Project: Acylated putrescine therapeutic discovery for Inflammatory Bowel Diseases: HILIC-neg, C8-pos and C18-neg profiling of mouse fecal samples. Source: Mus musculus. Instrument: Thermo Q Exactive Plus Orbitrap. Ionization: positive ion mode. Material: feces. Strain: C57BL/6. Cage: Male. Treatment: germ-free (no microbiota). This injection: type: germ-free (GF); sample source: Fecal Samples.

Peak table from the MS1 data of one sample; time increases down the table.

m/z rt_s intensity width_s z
809.594 482 2.5e5 8 -
680.745 482 2.5e5 9 -
746.555 482 2.1e5 6 -
610.952 482 6.2e5 9 -
563.923 482 4.6e5 8 -
552.413 482 4.5e5 8 -
553.168 482 2.5e5 5 -
550.416 482 2.3e5 9 -
702.650 482 2.3e5 4 1
622.460 482 5.5e5 8 -
808.591 482 4.9e5 8 3
278.245 482 3.8e5 30 -
611.202 483 7.0e5 9 2
552.666 483 6.0e5 9 -
611.453 483 5.4e5 8 -
730.876 483 1.3e6 10 3
552.917 483 4.1e5 9 -
665.655 484 4.5e5 4 1
600.697 484 2.9e5 8 -
1065.285 484 2.4e5 8 -
1087.298 484 2.3e5 6 -
716.535 484 9.6e5 9 -
541.660 484 5.0e5 7 2
794.918 484 2.9e5 9 -
589.942 484 2.0e5 5 -
541.910 485 3.6e5 7 -
578.512 485 1.0e6 5 1
794.250 485 8.1e5 8 -
669.488 485 2.5e5 7 2
715.866 485 1.2e6 10 3
449.375 485 1.0e6 4 -
599.945 485 6.2e5 7 2
669.739 485 3.5e5 7 -
658.983 485 3.3e5 8 -
600.196 486 7.9e5 8 -
793.915 486 6.2e5 10 -
1042.770 486 4.0e5 8 2
659.234 486 2.3e5 7 -
794.583 486 5.8e5 7 -
541.409 486 3.9e5 7 -
450.378 486 3.2e5 4 -
857.623 486 3.2e5 6 3
589.189 486 8.1e5 7 -
779.909 486 6.7e5 9 -
716.870 486 4.7e5 8 -
458.435 486 4.7e5 5 1
872.299 486 2.1e5 7 3
588.938 486 5.4e5 8 -
658.732 486 4.4e5 9 -
556.529 487 1.2e6 6 1
540.534 487 1.0e6 3 1
577.932 487 6.5e5 8 -
722.552 487 5.9e5 3 1
780.243 487 3.9e5 8 -
530.904 487 3.4e5 8 -
779.574 487 9.4e5 8 1
647.475 487 4.2e5 6 2
658.482 487 3.2e5 7 -
409.382 487 1.2e6 5 1
530.653 487 4.8e5 10 -
589.691 487 3.3e5 8 -
647.726 487 5.6e5 7 -
700.570 487 5.0e5 3 -
668.617 487 4.1e5 4 1
842.613 487 3.3e5 6 -
699.591 487 2.1e5 5 1
779.240 488 7.1e5 9 -
589.440 488 6.1e5 9 -
433.403 488 4.7e5 3 1
843.282 488 3.5e5 7 3
638.607 488 3.0e5 4 1
617.512 488 2.8e5 4 1
734.628 488 2.6e5 4 1
799.532 488 2.3e5 3 1
279.231 488 2.1e5 5 -
765.233 488 9.1e5 8 -
636.970 488 5.9e5 6 -
530.402 488 4.3e5 8 -
857.288 488 2.4e5 7 -
546.485 488 2.1e5 4 -
412.414 488 5.6e5 3 1
765.568 488 5.2e5 7 -
636.468 488 4.6e5 8 1
524.503 488 4.3e5 3 1
648.227 488 3.2e5 5 -
457.424 488 2.3e5 3 -
625.963 489 6.1e5 7 -
578.434 489 5.3e5 9 -
474.451 489 4.1e5 3 1
578.684 489 3.0e5 8 -
706.512 489 2.2e5 3 -
706.262 489 2.2e5 3 -
750.558 489 9.1e5 8 -
592.492 489 8.5e5 3 1
566.925 489 5.7e5 8 2
479.406 489 4.2e5 3 -
827.938 489 4.1e5 8 1
554.513 489 3.9e5 3 1
683.999 489 2.2e5 7 -
764.564 489 9.5e5 8 3
636.719 489 7.7e5 7 2
439.391 489 2.1e5 3 -
560.503 489 1.1e6 4 1
578.183 489 8.1e5 9 -
842.947 489 4.2e5 7 -
786.570 489 3.9e5 4 1
430.424 489 3.4e5 3 1
597.448 489 3.2e5 4 1
455.408 489 3.2e5 4 1
435.380 489 2.3e5 3 -
625.462 490 6.3e5 7 -
536.503 490 6.0e5 4 1
828.606 490 4.2e5 7 -
749.889 490 1.0e6 8 1
814.265 490 2.5e5 8 -
695.256 490 2.3e5 6 -
695.507 490 2.1e5 5 -
625.713 490 7.1e5 8 -
684.249 490 2.7e5 7 -
432.419 490 4.4e5 3 -
835.532 491 7.4e5 4 1
626.214 491 4.2e5 5 -
857.514 491 4.1e5 4 1
558.486 491 2.2e5 5 1
813.597 491 7.5e5 8 1
567.176 491 7.4e5 8 2
828.272 491 5.4e5 8 -
614.706 491 8.0e5 7 2
672.992 491 2.9e5 7 1
614.957 492 6.7e5 7 -
556.170 492 5.8e5 8 2
718.537 492 5.1e5 5 1
813.262 492 4.9e5 8 -
555.919 492 4.7e5 9 -
673.243 492 3.5e5 9 2
473.398 492 2.9e5 7 1
684.500 492 2.7e5 8 -
603.449 492 6.2e5 9 -
762.607 492 5.4e5 3 1
813.931 492 5.3e5 7 -
238.067 492 3.9e5 134 -
876.970 492 2.4e5 7 -
735.213 493 1.1e6 9 1
490.425 493 8.5e5 7 -
799.590 493 3.6e5 8 -
673.494 493 3.0e5 8 -
614.455 493 5.6e5 8 -
679.526 493 2.2e5 4 1
785.592 493 2.2e5 4 -
562.519 493 9.4e5 4 1
757.556 493 6.1e5 6 -
603.950 493 5.9e5 8 -
512.446 493 3.7e5 4 1
491.428 493 3.1e5 7 -
544.508 493 2.5e5 4 1
735.882 494 9.6e5 10 -
603.700 494 8.9e5 9 2
721.542 494 7.5e5 10 -
556.421 494 4.3e5 8 -
798.587 494 6.0e5 9 -
544.912 494 6.0e5 9 -
662.236 494 5.1e5 8 2
1071.791 494 3.0e5 7 1
721.876 494 2.8e5 10 -
545.163 494 7.0e5 9 -
662.487 494 4.1e5 8 -
798.921 495 8.0e5 9 3
592.693 495 7.8e5 8 -
725.554 495 7.4e5 3 1
592.944 495 6.1e5 8 -
780.552 495 3.9e5 6 1
1072.293 495 3.9e5 8 -
488.409 495 2.1e5 4 1
545.414 495 5.2e5 8 -
661.985 495 3.4e5 9 -
651.731 495 2.7e5 5 -
639.972 496 4.6e5 8 -
862.294 496 3.3e5 8 -
545.665 496 2.8e5 7 -
650.979 496 3.9e5 9 2
784.915 496 3.5e5 7 -
604.526 496 2.4e5 4 1
635.463 496 9.4e5 4 -
783.911 496 7.2e5 9 3
592.442 496 6.6e5 7 1
651.230 496 5.4e5 8 -
569.380 496 5.4e5 5 1
640.724 496 2.7e5 9 -
547.398 496 8.2e5 4 1
630.508 496 7.1e5 4 1
770.239 496 4.3e5 8 -
862.629 496 3.0e5 7 -
861.960 496 2.4e5 7 1
744.552 497 5.6e5 4 1
593.195 497 3.5e5 8 -
699.010 497 2.8e5 2 -
582.544 497 2.7e5 4 1
475.306 497 2.2e5 4 -
847.619 497 4.0e5 8 3
702.586 497 2.4e5 4 -
